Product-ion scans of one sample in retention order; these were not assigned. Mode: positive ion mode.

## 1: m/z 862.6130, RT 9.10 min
99.081,22;
117.090,16;
175.134,32;
226.948,26;
302.705,28;
331.230,21;
389.258,20;
447.292,16;
679.456,17;
841.588,18;
858.574,56;
859.082,100;
859.579,46;
860.590,17

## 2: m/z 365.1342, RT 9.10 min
89.058,1;
90.977,13;
129.008,2;
147.117,1;
158.966,9;
182.907,1;
184.887,5;
212.113,1;
226.952,12;
230.988,1;
252.842,1;
320.858,1;
363.253,4;
365.135,100

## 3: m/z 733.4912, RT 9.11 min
99.080,3;
158.964,5;
215.142,2;
226.953,14;
293.206,2;
362.922,3;
430.917,6;
698.952,3;
710.498,3;
710.996,4;
730.532,4;
731.020,6;
731.505,10;
733.495,100

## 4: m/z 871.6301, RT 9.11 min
117.094,39;
226.952,67;
233.170,24;
313.202,25;
389.252,27;
505.340,38;
533.252,49;
563.375,25;
593.276,84;
594.275,34;
795.555,22;
822.892,19;
870.116,24;
871.628,100

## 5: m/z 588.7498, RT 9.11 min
81.032,96;
117.095,51;
184.890,100;
185.889,43;
186.122,95;
205.213,46;
216.922,48;
247.831,94;
252.882,59;
302.210,53;
351.231,74;
352.806,52;
466.292,45;
505.328,68

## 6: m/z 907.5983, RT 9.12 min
216.920,9;
226.952,16;
362.926,9;
430.919,8;
872.592,19;
873.097,17;
873.603,79;
874.106,100;
874.603,34;
875.110,32;
875.603,9;
903.589,9;
904.572,5;
907.594,5

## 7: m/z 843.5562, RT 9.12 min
87.045,7;
158.965,4;
226.950,10;
814.537,8;
815.041,4;
821.067,7;
821.551,7;
822.238,4;
840.902,10;
841.074,6;
841.249,6;
841.582,31;
841.916,45;
843.558,100

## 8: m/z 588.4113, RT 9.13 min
117.091,100;
157.105,49;
197.109,41;
216.922,44;
226.951,60;
242.285,50;
273.184,86;
342.744,42;
354.892,42;
380.244,49;
389.264,71;
487.321,37;
505.318,46;
585.342,38

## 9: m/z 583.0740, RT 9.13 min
117.094,61;
158.964,51;
164.918,81;
175.134,51;
226.954,84;
228.820,46;
244.163,55;
273.200,35;
302.207,47;
322.703,37;
467.304,55;
579.714,39;
580.049,100;
581.280,42

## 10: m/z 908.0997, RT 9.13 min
184.887,7;
200.955,7;
216.926,5;
226.951,19;
362.922,6;
498.903,4;
873.080,8;
873.601,67;
874.105,100;
874.611,26;
875.104,18;
875.617,7;
876.105,5;
881.275,5

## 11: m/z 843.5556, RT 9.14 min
87.044,2;
200.950,2;
226.950,5;
798.042,2;
820.552,4;
821.043,5;
822.239,5;
822.547,2;
840.900,4;
841.084,10;
841.239,3;
841.580,21;
841.914,18;
843.557,100

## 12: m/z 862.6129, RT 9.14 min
117.094,33;
157.106,12;
175.135,18;
186.119,18;
215.143,16;
226.950,25;
621.419,12;
679.456,10;
858.509,12;
858.578,58;
859.082,100;
859.579,31;
860.077,13;
860.582,19

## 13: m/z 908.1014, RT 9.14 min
158.962,5;
226.948,12;
863.567,5;
872.591,6;
873.092,6;
873.601,73;
873.694,4;
874.108,100;
874.599,38;
875.110,29;
875.607,11;
892.427,4;
905.657,6;
908.112,8

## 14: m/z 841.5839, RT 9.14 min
87.044,22;
90.978,6;
99.082,6;
203.128,7;
226.953,29;
430.909,16;
797.541,9;
820.556,18;
821.054,47;
821.553,20;
838.527,8;
839.604,8;
839.927,7;
841.576,100

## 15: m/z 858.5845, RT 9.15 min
117.093,10;
175.134,15;
215.146,8;
226.953,18;
244.166,13;
505.335,9;
679.474,9;
737.513,14;
836.577,8;
854.603,9;
855.591,9;
856.097,11;
856.621,10;
858.582,100

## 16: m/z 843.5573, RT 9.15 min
87.045,2;
226.950,3;
756.504,1;
791.535,2;
820.558,6;
821.053,4;
821.554,2;
822.046,1;
840.924,2;
841.079,11;
841.227,4;
841.582,19;
841.917,7;
843.558,100

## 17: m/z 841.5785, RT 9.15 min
87.045,38;
218.918,8;
226.953,45;
362.921,10;
447.304,9;
742.524,8;
791.525,11;
792.041,16;
820.553,59;
821.057,37;
821.555,37;
822.047,11;
837.593,9;
841.575,100

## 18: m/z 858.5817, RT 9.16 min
93.922,8;
117.093,13;
164.923,8;
175.132,9;
226.952,18;
273.203,13;
621.415,12;
679.456,9;
795.536,8;
835.083,8;
835.592,13;
855.086,9;
855.610,10;
858.582,100

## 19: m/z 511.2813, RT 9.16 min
107.969,8;
128.954,18;
142.938,100;
160.946,15;
175.036,7;
226.942,9;
243.936,8;
268.261,8;
379.920,9;
508.328,9;
508.585,13;
509.320,15;
509.414,8;
511.283,26

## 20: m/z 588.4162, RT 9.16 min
81.031,44;
117.088,56;
186.129,86;
216.921,40;
226.949,100;
247.832,62;
271.157,43;
302.211,78;
314.184,40;
331.201,40;
447.290,65;
467.306,69;
496.327,60;
563.395,40

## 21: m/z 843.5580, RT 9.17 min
87.044,2;
226.955,2;
763.501,1;
791.538,1;
820.553,7;
821.050,5;
821.555,2;
822.573,1;
840.919,1;
841.077,9;
841.233,3;
841.579,15;
841.915,8;
843.557,100

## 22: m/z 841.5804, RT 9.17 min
87.044,35;
158.963,13;
164.922,11;
226.949,12;
791.542,16;
792.041,28;
798.037,18;
820.560,67;
821.053,75;
821.558,45;
822.052,18;
822.554,12;
838.617,13;
841.584,100

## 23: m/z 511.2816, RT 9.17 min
90.977,9;
107.969,6;
142.938,100;
143.941,6;
175.949,9;
204.982,6;
213.163,6;
226.951,11;
342.901,6;
378.822,7;
489.817,5;
508.584,11;
509.295,7;
509.593,6

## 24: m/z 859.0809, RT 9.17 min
117.090,9;
175.136,10;
184.892,9;
186.123,9;
226.952,28;
244.167,8;
352.894,14;
488.330,9;
563.372,14;
855.599,15;
855.659,10;
856.585,9;
857.574,65;
859.088,100

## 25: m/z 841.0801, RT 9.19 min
87.044,37;
226.951,16;
763.019,10;
791.538,19;
797.549,30;
798.057,12;
798.557,11;
820.554,92;
821.052,61;
821.561,26;
822.052,16;
836.279,9;
838.626,11;
841.074,100

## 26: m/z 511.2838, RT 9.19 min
142.938,100;
144.941,10;
158.962,9;
160.945,10;
184.890,21;
216.921,12;
218.915,9;
226.957,9;
264.956,9;
308.990,10;
443.020,10;
508.580,18;
509.336,13;
511.278,30

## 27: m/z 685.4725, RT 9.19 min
80.948,42;
158.968,50;
197.118,39;
216.925,29;
233.076,29;
320.866,38;
342.774,50;
352.896,33;
413.234,49;
496.169,31;
640.975,33;
655.451,34;
679.466,32;
683.472,100

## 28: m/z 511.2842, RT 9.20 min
106.968,6;
142.897,7;
142.937,100;
147.122,9;
160.952,8;
184.890,10;
190.908,6;
199.215,6;
216.932,6;
256.263,5;
338.849,11;
388.846,6;
508.586,15;
511.288,15

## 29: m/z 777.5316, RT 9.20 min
87.041,10;
90.975,8;
184.879,7;
226.956,8;
264.182,13;
336.924,7;
527.518,10;
642.457,8;
735.828,7;
774.201,11;
774.957,7;
775.092,9;
775.534,17;
777.530,100

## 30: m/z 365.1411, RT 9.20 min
90.977,14;
133.974,1;
158.963,9;
162.999,2;
176.972,1;
184.888,5;
226.912,1;
226.952,12;
243.096,2;
244.101,1;
275.115,1;
320.862,2;
363.245,4;
365.136,100

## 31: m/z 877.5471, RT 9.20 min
822.563,2;
843.553,10;
844.056,10;
844.567,6;
845.065,3;
873.092,3;
873.603,87;
873.715,2;
874.105,100;
874.450,1;
874.605,68;
875.021,3;
875.108,25;
875.607,7

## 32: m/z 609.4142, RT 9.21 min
81.030,7;
90.976,11;
164.923,6;
226.956,11;
270.971,5;
272.161,5;
337.106,5;
561.267,5;
572.454,5;
589.389,7;
590.056,6;
606.855,5;
607.375,6;
609.414,100

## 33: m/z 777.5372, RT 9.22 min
87.045,5;
158.967,4;
164.918,4;
200.122,5;
200.953,5;
226.950,11;
235.162,6;
338.201,4;
472.886,5;
756.502,5;
757.026,4;
774.045,5;
775.560,6;
777.535,100

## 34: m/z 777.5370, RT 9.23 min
157.130,3;
164.917,3;
226.952,6;
264.148,2;
270.982,3;
336.927,3;
362.932,2;
437.189,2;
519.366,3;
698.499,2;
774.312,2;
775.050,4;
775.558,4;
777.537,100

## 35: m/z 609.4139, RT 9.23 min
184.886,5;
206.902,3;
226.959,4;
252.875,2;
273.180,3;
286.858,3;
350.809,4;
491.368,3;
585.979,3;
590.076,4;
590.733,3;
591.057,3;
607.376,4;
609.412,100

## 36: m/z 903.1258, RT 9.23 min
80.947,4;
226.952,11;
294.940,4;
420.885,3;
815.550,3;
872.580,3;
874.107,10;
880.623,4;
898.971,4;
900.135,5;
900.640,5;
901.151,4;
901.610,22;
903.125,100

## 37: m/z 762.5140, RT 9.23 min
158.966,6;
184.897,7;
226.950,17;
229.144,4;
252.850,6;
293.213,6;
362.925,5;
568.373,5;
706.727,4;
739.519,5;
760.024,6;
760.532,8;
760.711,5;
762.513,100

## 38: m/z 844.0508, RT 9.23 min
87.044,4;
226.947,3;
797.543,3;
814.554,3;
820.562,9;
821.051,9;
821.559,5;
840.909,4;
841.084,9;
841.583,17;
841.921,25;
842.079,7;
842.245,21;
844.060,100

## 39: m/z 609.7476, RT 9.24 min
117.092,4;
135.001,2;
186.122,2;
200.954,2;
215.142,2;
226.951,2;
273.193,2;
336.922,2;
337.110,2;
404.936,2;
473.831,2;
563.377,2;
590.062,4;
609.749,100

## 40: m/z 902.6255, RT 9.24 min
158.965,4;
226.951,11;
430.915,3;
587.544,4;
873.070,2;
873.593,2;
874.101,3;
878.590,2;
898.987,2;
899.298,2;
899.606,2;
900.147,2;
900.643,6;
902.625,100

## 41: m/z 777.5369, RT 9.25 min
90.978,4;
164.922,3;
184.889,6;
200.958,4;
216.939,3;
226.953,3;
243.124,2;
446.884,3;
641.924,2;
773.523,2;
773.859,4;
775.057,9;
775.577,9;
777.536,100

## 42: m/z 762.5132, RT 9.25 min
101.072,10;
158.965,8;
216.924,4;
218.920,4;
226.952,19;
337.107,4;
420.886,6;
710.496,4;
739.516,9;
740.018,4;
758.525,5;
760.041,12;
760.531,10;
762.511,100

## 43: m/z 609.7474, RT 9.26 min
81.031,2;
99.080,1;
117.090,4;
157.102,3;
186.128,2;
215.147,3;
233.176,1;
244.165,2;
247.822,2;
336.925,2;
337.108,3;
608.073,1;
608.109,2;
609.747,100

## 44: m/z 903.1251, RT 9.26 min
117.094,3;
158.966,2;
164.922,1;
226.952,8;
587.529,2;
872.568,1;
873.598,4;
899.284,2;
899.629,2;
900.134,2;
900.661,3;
901.440,3;
901.612,13;
903.126,100

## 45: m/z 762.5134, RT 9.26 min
157.126,3;
184.894,3;
226.952,7;
284.821,4;
352.800,4;
362.928,4;
420.791,3;
728.973,4;
739.506,4;
740.001,5;
740.499,3;
760.043,5;
760.546,7;
762.511,100

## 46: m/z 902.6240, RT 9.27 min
158.963,2;
226.952,8;
430.915,2;
447.298,1;
564.385,1;
566.884,1;
609.765,1;
899.556,1;
899.616,1;
899.951,1;
900.066,1;
900.153,6;
900.650,5;
902.625,100

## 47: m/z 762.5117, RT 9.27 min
101.071,7;
157.124,3;
158.964,3;
218.922,3;
226.952,11;
284.814,3;
352.798,3;
362.921,4;
430.917,5;
488.775,4;
739.509,3;
760.038,10;
760.532,8;
762.512,100

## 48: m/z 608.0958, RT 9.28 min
117.092,96;
157.119,60;
158.960,36;
184.891,38;
200.950,100;
269.854,43;
387.243,41;
389.262,40;
496.327,52;
505.333,61;
582.895,50;
605.069,46;
605.401,51;
606.411,39

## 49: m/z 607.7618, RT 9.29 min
81.028,65;
117.092,100;
175.133,38;
186.124,37;
213.107,37;
215.143,38;
226.954,65;
228.827,40;
267.187,39;
305.875,95;
371.245,44;
503.311,37;
531.648,44;
605.432,38

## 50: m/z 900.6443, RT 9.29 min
117.092,25;
175.134,21;
215.146,20;
226.949,100;
362.927,30;
430.916,47;
587.561,27;
621.425,19;
622.423,20;
850.086,22;
872.567,34;
880.607,24;
897.675,24;
900.658,70

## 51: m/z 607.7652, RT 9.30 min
200.949,30;
233.175,38;
247.828,100;
248.169,38;
252.881,32;
255.157,34;
286.871,54;
305.877,41;
336.926,30;
387.251,32;
487.330,32;
583.848,30;
602.079,35;
605.413,64

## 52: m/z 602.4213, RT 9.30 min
90.976,36;
158.963,39;
215.146,28;
226.949,100;
248.163,30;
267.178,24;
331.226,26;
389.252,32;
409.267,26;
505.332,30;
525.353,20;
599.396,21;
599.436,20;
599.735,96

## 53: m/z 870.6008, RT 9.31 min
87.044,23;
158.963,19;
226.953,61;
362.928,19;
429.277,18;
566.872,20;
821.078,34;
849.578,95;
850.073,100;
850.580,44;
851.083,29;
867.095,17;
867.614,20;
870.604,86

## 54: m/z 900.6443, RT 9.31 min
175.134,23;
184.888,20;
226.952,100;
430.914,18;
621.410,22;
622.426,20;
679.463,32;
737.514,19;
841.589,17;
853.601,17;
872.574,41;
873.080,17;
898.944,20;
900.654,66

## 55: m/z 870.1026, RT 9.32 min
87.044,31;
158.962,47;
226.950,71;
362.927,14;
566.886,25;
826.566,19;
849.574,82;
850.068,100;
850.585,59;
851.081,19;
866.086,24;
866.572,24;
867.578,19;
870.093,61

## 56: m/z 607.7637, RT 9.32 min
87.044,42;
117.091,100;
132.987,47;
175.134,75;
267.179,69;
273.183,59;
336.926,47;
447.303,57;
487.327,53;
505.326,61;
604.365,59;
605.393,43;
605.453,47;
607.771,49

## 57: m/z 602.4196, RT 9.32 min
90.977,43;
158.963,33;
186.123,24;
226.950,100;
247.831,39;
362.924,44;
380.740,27;
445.292,24;
496.835,23;
516.343,25;
599.395,57;
599.724,57;
600.065,47;
600.395,40

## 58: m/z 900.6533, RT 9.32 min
226.949,56;
294.941,17;
505.335,22;
545.367,18;
563.378,23;
621.396,17;
679.463,31;
737.503,33;
841.591,19;
841.913,31;
853.595,19;
872.578,51;
873.096,30;
900.651,100

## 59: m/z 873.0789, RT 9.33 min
87.045,4;
158.964,1;
226.952,5;
362.923,1;
430.908,1;
820.559,1;
849.571,6;
850.079,7;
850.583,4;
851.083,1;
870.099,10;
870.603,10;
871.103,3;
873.080,100

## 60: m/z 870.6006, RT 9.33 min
87.043,23;
158.965,19;
226.950,48;
429.286,17;
430.911,14;
820.548,26;
821.048,19;
826.579,20;
828.092,12;
849.574,88;
850.082,100;
850.579,42;
851.076,39;
870.603,63

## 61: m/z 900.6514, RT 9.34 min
158.965,20;
226.952,100;
430.917,25;
447.295,23;
505.332,26;
795.539,29;
841.578,37;
841.924,32;
842.255,30;
850.085,21;
872.576,98;
873.081,61;
880.945,23;
900.655,91

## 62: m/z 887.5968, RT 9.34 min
101.096,9;
226.950,10;
302.208,10;
430.911,10;
634.439,8;
679.464,10;
680.476,8;
793.530,8;
841.904,7;
864.088,9;
864.595,15;
865.102,7;
885.133,10;
887.602,100

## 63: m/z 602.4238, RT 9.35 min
87.045,41;
90.978,60;
158.966,46;
186.121,41;
226.950,81;
233.172,41;
302.210,41;
389.245,32;
467.319,38;
496.326,36;
599.073,43;
599.399,100;
599.734,77;
600.082,59

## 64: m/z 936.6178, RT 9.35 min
158.964,16;
226.952,42;
252.877,9;
320.864,7;
362.914,7;
872.563,6;
901.609,6;
902.622,100;
903.125,74;
903.629,53;
904.144,18;
904.626,8;
932.646,14;
933.612,6

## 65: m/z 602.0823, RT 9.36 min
90.976,20;
158.964,37;
186.122,19;
200.952,20;
226.951,100;
228.815,20;
362.919,18;
447.301,20;
467.306,20;
503.324,20;
598.717,22;
599.395,36;
599.731,30;
600.068,38

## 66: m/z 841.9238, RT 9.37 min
87.044,6;
158.963,14;
216.919,5;
226.950,31;
294.941,5;
325.217,6;
362.927,9;
566.867,7;
677.509,5;
791.519,7;
806.561,5;
820.568,7;
839.939,6;
841.916,100

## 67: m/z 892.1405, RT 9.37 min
90.975,22;
117.091,30;
175.129,19;
226.951,51;
244.167,33;
273.185,25;
505.345,28;
679.459,19;
795.535,19;
887.609,36;
888.103,100;
888.598,82;
889.096,35;
890.126,18

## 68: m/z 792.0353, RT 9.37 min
90.976,10;
158.962,9;
216.925,24;
226.950,31;
362.928,7;
420.887,12;
488.867,13;
562.957,7;
720.661,7;
747.454,7;
757.000,10;
789.052,9;
789.509,7;
792.039,100

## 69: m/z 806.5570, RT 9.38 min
158.956,14;
184.890,15;
226.952,47;
352.788,11;
362.925,26;
396.906,12;
420.854,10;
430.908,12;
566.889,9;
634.896,10;
755.338,10;
783.500,15;
783.860,24;
806.556,100

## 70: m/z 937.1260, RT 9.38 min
158.963,13;
226.952,54;
362.926,15;
430.916,13;
498.912,7;
634.882,10;
702.867,8;
880.946,13;
902.629,71;
903.127,100;
903.625,48;
904.133,23;
932.651,9;
937.117,14

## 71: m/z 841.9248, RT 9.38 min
117.090,9;
158.960,5;
226.951,21;
362.920,7;
566.888,9;
783.505,7;
806.545,10;
807.058,6;
820.550,6;
820.581,5;
839.576,6;
839.919,7;
840.262,16;
841.919,100

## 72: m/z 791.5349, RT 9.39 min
158.962,6;
184.893,7;
226.954,23;
587.550,6;
704.161,4;
747.474,5;
756.508,5;
757.005,4;
768.533,12;
769.040,12;
788.902,5;
789.054,7;
789.578,9;
791.531,100

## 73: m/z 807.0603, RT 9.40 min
159.976,7;
215.143,6;
226.949,32;
362.927,10;
430.900,7;
498.896,8;
708.707,8;
785.116,7;
803.590,9;
804.064,9;
804.582,8;
804.619,9;
805.538,18;
807.056,100

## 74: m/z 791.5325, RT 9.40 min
90.980,4;
216.925,7;
226.952,17;
252.851,4;
420.890,5;
430.919,4;
447.905,4;
747.491,4;
768.531,9;
769.044,8;
788.917,5;
789.065,8;
789.549,10;
791.531,100

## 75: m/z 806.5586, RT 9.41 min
157.129,5;
226.951,21;
265.244,5;
265.967,7;
298.971,5;
362.923,5;
498.900,6;
763.506,5;
795.157,5;
802.543,8;
803.191,7;
804.586,7;
804.937,6;
806.551,100

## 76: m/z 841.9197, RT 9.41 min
158.967,8;
226.950,14;
243.941,5;
362.927,5;
447.294,4;
566.887,4;
634.862,4;
756.981,4;
806.542,6;
807.059,7;
820.554,5;
839.688,5;
840.271,6;
841.915,100

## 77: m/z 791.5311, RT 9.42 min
158.965,5;
226.952,8;
430.916,4;
488.877,3;
718.489,4;
747.488,3;
764.873,3;
768.526,8;
769.030,7;
787.557,3;
789.051,10;
789.555,9;
789.631,4;
791.535,100

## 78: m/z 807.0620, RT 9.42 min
158.964,6;
226.952,16;
227.962,4;
430.915,9;
764.751,4;
782.856,5;
783.183,7;
783.546,4;
786.033,4;
803.603,6;
804.072,7;
804.616,6;
805.533,13;
807.061,100

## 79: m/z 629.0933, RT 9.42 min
117.089,4;
158.962,9;
185.895,5;
226.951,19;
353.812,4;
409.753,4;
609.415,10;
609.767,8;
610.085,6;
617.124,5;
625.421,4;
626.420,4;
627.227,5;
629.099,100

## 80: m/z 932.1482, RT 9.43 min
158.965,6;
216.927,8;
226.952,23;
352.802,9;
352.895,7;
388.853,7;
430.926,8;
901.602,11;
902.603,16;
903.119,23;
903.627,16;
929.191,6;
930.631,39;
932.150,100

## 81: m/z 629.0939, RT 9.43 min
158.965,5;
175.135,3;
215.141,3;
226.948,23;
294.945,4;
326.879,3;
487.334,3;
525.345,3;
609.062,3;
609.406,3;
609.745,5;
610.398,2;
627.461,3;
629.096,100

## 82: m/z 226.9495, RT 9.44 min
90.976,100;
91.980,3;
97.097,1;
100.071,2;
111.115,2;
144.109,3;
158.962,32;
161.967,1;
209.121,2

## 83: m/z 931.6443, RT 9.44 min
158.963,6;
184.889,4;
200.953,4;
216.923,8;
226.948,20;
227.949,5;
362.929,5;
430.919,4;
901.595,15;
902.105,10;
902.630,14;
903.124,12;
928.612,5;
931.646,100

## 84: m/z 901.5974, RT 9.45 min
87.044,3;
158.965,4;
226.951,13;
430.915,7;
566.892,3;
872.577,4;
878.597,12;
879.108,12;
879.611,5;
898.934,3;
899.122,9;
899.276,7;
899.621,13;
901.599,100

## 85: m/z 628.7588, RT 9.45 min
115.073,3;
158.965,3;
175.133,3;
216.915,2;
226.951,12;
227.951,2;
273.186,2;
352.803,2;
487.331,3;
599.731,2;
609.404,5;
609.745,3;
626.411,3;
628.761,100

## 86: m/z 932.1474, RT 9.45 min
175.132,4;
184.888,3;
216.924,3;
226.952,14;
362.929,5;
430.911,3;
901.598,13;
902.101,12;
902.610,7;
903.132,4;
903.628,4;
929.162,3;
930.623,19;
932.151,100

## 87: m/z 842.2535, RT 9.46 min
117.094,6;
158.961,24;
226.952,17;
227.956,7;
362.927,8;
430.916,7;
467.323,7;
806.545,13;
807.067,16;
807.552,6;
816.609,7;
839.924,14;
840.266,7;
842.253,100

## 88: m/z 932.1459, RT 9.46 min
158.961,4;
226.950,9;
388.849,3;
621.417,3;
844.038,3;
901.597,10;
902.100,19;
902.613,5;
903.111,4;
929.175,9;
929.663,6;
930.172,3;
930.639,15;
932.146,100

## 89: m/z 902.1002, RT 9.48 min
87.044,3;
158.965,2;
226.951,6;
566.883,2;
849.575,2;
878.605,8;
879.100,7;
879.598,2;
880.106,2;
899.122,11;
899.272,2;
899.623,10;
900.126,4;
902.100,100

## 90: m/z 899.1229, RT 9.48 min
87.046,24;
226.952,67;
362.916,19;
430.906,18;
473.268,19;
841.575,26;
841.917,24;
850.084,18;
878.603,100;
879.100,78;
879.593,54;
895.581,16;
897.619,23;
899.121,57

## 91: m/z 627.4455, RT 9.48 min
81.032,25;
90.977,28;
158.965,48;
215.149,29;
226.952,100;
228.821,29;
247.827,26;
273.186,44;
325.224,19;
467.306,25;
563.380,21;
609.416,25;
625.366,25;
625.406,26

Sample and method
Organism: Homo sapiens
Instrument: maXis
Material: feces
Project: Danone fermentation study
Accession: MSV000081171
